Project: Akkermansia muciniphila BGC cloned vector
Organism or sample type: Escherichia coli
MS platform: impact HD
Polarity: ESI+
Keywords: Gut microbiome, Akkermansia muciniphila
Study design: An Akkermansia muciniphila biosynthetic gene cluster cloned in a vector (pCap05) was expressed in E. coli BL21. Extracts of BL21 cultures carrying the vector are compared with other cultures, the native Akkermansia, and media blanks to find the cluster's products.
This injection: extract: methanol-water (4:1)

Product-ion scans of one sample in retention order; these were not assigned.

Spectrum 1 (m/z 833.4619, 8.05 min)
833.4653 37
774.5136 40
750.4932 110
749.4910 400
748.4841 999
727.5062 35
564.5121 31
415.2288 36

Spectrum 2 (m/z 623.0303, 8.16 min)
623.0325 999
621.4329 61
620.4556 71
558.0167 258
541.0036 151
540.0071 918
477.9900 391
475.9905 210
455.9907 105
415.9772 134
413.9765 110
395.9702 66
393.9660 89
351.9578 90
331.9532 171
329.9582 71
292.9232 55
269.9330 86

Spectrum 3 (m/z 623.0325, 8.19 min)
623.0317 999
620.4386 59
619.4478 49
558.0159 276
541.0073 112
540.0073 847
477.9871 338
475.9944 133
455.9884 156
416.9640 45
415.9723 102
413.9742 236
393.9675 158
391.9707 50
373.9641 94
351.9650 86
289.9443 86
287.9569 44

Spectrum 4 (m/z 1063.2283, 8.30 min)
1063.2269 999
602.1125 91
601.1331 95
601.0881 57
528.0837 66

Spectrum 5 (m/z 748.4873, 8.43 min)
748.4872 999
709.4850 15
705.4431 34
589.5405 13
493.2518 25
492.2461 92
480.2479 32
449.2063 22
437.2097 16
428.2281 23
427.2222 88
415.2215 43
313.2150 30
302.2173 14
301.2142 53
185.9893 62
167.9798 79
164.0093 12

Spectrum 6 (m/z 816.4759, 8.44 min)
751.5098 74
750.4881 238
749.4884 598
748.4872 999
415.2244 54
185.9919 49

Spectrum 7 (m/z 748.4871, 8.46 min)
748.4855 999
706.4557 16
705.4426 40
611.5038 20
589.5225 28
493.2486 35
492.2462 100
480.2470 21
470.2635 23
449.2039 23
427.2225 95
415.2238 42
313.2145 23
301.2104 65
185.9899 68
167.9799 100
164.0037 14
124.9377 26

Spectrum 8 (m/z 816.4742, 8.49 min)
750.4954 204
749.4916 474
748.4860 999
734.4733 57
493.2601 37
492.2402 47
427.2296 41
167.9817 41

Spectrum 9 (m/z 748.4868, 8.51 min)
748.4880 999
706.4519 12
705.4428 25
611.4980 23
589.5193 18
493.2478 11
492.2469 88
480.2442 33
470.2629 15
449.1983 12
428.2235 13
427.2220 79
415.2193 44
301.2126 53
185.9917 69
167.9793 105
164.0083 10
124.9380 12

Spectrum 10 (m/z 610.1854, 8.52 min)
418.9939 181
415.0337 113
358.0659 81
357.0688 160
356.0699 241
355.0706 999
344.9748 90
301.0588 109
299.0628 450
287.0069 72
286.0092 134
285.0100 503
281.0479 106
241.0947 65
239.0961 532
167.0564 290
149.0456 231
73.0473 133

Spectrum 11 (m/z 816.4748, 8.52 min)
751.4883 50
750.4877 270
749.4901 566
748.4868 999
427.2179 48
301.2097 125

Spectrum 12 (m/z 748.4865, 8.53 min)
748.4870 999
706.4606 23
705.4456 47
493.2436 18
492.2484 81
480.2457 26
470.2627 16
449.2004 16
428.2262 18
427.2217 102
415.2219 55
314.2120 17
313.2140 25
301.2111 41
185.9897 79
184.0733 24
167.9807 86
164.0078 39

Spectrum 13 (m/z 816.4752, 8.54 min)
751.4943 47
750.4985 161
749.4927 515
748.4861 999
492.2358 52
167.9827 50

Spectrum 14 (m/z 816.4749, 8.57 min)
751.5104 45
751.4344 35
750.4881 221
749.4938 472
748.4882 999
492.2446 54
427.2255 52

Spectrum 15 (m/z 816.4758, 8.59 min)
750.4935 126
749.4930 437
748.4860 999
734.4690 47
492.2495 47

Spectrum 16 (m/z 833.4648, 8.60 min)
775.5063 74
774.5068 47
750.4833 153
749.4902 339
748.4872 999
492.2414 47
167.9826 41

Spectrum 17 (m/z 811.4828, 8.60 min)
751.4942 46
750.4937 134
749.4860 405
748.4861 999
492.2472 34
301.2123 36
167.9777 32

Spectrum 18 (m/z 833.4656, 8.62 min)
775.5264 48
774.5219 59
750.4946 150
749.4869 380
748.4880 999
492.2522 46

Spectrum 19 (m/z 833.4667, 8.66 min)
833.4740 51
765.4676 59
750.4975 193
749.4903 435
748.4844 999

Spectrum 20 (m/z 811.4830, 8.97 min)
750.4985 115
749.4903 364
748.4861 999
492.2469 58
198.9759 35

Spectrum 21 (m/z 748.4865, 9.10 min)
748.4856 999
706.4457 17
705.4424 40
611.4993 20
589.5247 18
493.2513 22
492.2444 83
480.2448 33
449.2056 18
428.2272 20
427.2227 103
415.2216 30
301.2118 47
185.9904 90
184.0740 26
167.9794 67
164.0082 42
120.9656 18

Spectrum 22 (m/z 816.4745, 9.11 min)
750.4907 139
749.4905 477
748.4870 999
415.2199 32
313.2134 22
185.9920 36
167.9831 32

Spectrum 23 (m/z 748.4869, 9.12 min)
748.4873 999
705.4442 29
611.4997 22
589.5187 32
492.2456 104
480.2435 43
449.1979 15
437.2063 15
427.2232 90
415.2204 42
313.2130 24
301.2121 66
185.9905 68
184.0742 40
167.9795 84
164.0082 27
124.9379 17
120.9661 19

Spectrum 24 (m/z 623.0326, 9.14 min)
623.0316 999
621.4240 82
620.4355 93
558.0152 295
541.0073 85
540.0037 840
495.9980 59
477.9890 257
475.9937 195
455.9857 181
415.9712 73
413.9848 72
393.9792 151
349.9683 51
331.9525 72
311.9500 57
289.9425 97
287.9486 66

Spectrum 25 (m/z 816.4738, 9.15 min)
751.4945 26
750.4916 151
749.4908 505
748.4866 999
705.4485 23
492.2394 30
427.2232 41
185.9899 34
167.9800 61

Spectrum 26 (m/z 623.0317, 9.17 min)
623.0317 999
621.4312 70
620.4408 64
558.0115 313
541.0145 104
540.0042 896
478.9981 45
477.9848 244
475.9948 211
455.9880 142
415.9705 60
413.9771 164
393.9704 161
351.9585 66
349.9705 43
331.9542 72
309.9484 73
289.9452 79

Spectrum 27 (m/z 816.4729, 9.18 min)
750.4951 135
749.4903 384
748.4863 999
492.2442 44
427.2217 32
301.2053 20
185.9930 32

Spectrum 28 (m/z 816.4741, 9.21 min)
816.4778 26
751.4889 22
750.4969 106
749.4910 393
748.4862 999
492.2463 39
427.2267 28
226.9502 38
167.9790 36

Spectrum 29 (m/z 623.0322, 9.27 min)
623.0302 999
558.0161 240
541.0103 88
540.0043 897
478.9793 48
477.9906 299
475.9959 179
457.9865 55
455.9909 147
415.9719 144
413.9742 103
395.9664 54
393.9690 188
353.9573 59
351.9592 66
331.9536 70
269.9375 40

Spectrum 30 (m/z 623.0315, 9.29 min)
623.0317 999
558.0154 308
541.0082 118
540.0048 847
477.9888 367
475.9915 199
457.9773 66
455.9883 185
415.9741 126
413.9781 139
393.9711 200
353.9593 54
351.9618 53
331.9524 118
289.9439 69
269.9382 51
